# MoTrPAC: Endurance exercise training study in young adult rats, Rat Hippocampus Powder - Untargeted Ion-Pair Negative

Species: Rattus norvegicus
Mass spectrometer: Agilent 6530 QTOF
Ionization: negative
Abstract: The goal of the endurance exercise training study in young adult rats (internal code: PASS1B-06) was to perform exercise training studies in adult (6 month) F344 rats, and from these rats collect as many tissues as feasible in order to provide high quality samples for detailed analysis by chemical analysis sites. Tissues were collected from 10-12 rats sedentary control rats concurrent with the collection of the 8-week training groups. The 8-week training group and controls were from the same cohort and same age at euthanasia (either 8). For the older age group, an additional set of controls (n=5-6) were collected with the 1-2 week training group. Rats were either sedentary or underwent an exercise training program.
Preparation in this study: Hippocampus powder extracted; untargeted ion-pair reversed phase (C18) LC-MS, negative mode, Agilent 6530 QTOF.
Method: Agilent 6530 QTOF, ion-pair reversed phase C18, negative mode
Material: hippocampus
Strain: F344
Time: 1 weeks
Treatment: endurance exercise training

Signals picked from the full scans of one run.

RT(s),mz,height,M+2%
421,607.965,1.2e3,-
421,1165.025,1.1e3,-
422,560.010,3.3e3,-
422,589.994,3.3e3,-
422,244.960,3.2e3,-
422,550.112,2.8e3,-
422,813.975,2.3e3,-
422,356.954,1.9e3,-
422,953.978,1.7e3,-
422,1040.039,1.6e3,-
422,486.047,1.6e3,-
422,1072.004,1.5e3,-
422,835.963,1.5e3,-
422,805.980,1.5e3,-
422,618.885,1.4e3,-
422,723.968,1.4e3,-
422,937.031,1.4e3,-
422,438.959,1.3e3,-
422,553.993,1.3e3,-
422,880.020,1.2e3,-
422,350.042,1.1e3,-
422,975.955,1.1e3,-
423,110.986,4.5e3,-
423,78.960,3.2e3,-
423,96.970,2.7e3,-
423,692.056,2.4e3,-
423,378.937,2.4e3,-
423,341.005,2.1e3,-
423,362.988,2.0e3,-
423,222.978,2.0e3,-
423,624.912,1.7e3,-
423,939.959,1.5e3,-
423,933.936,1.4e3,-
423,608.956,1.3e3,-
423,841.977,1.3e3,-
424,1037.934,1.9e3,-
424,602.933,1.4e3,-
424,304.983,1.3e3,-
425,496.961,2.0e3,-
425,372.959,1.7e3,-
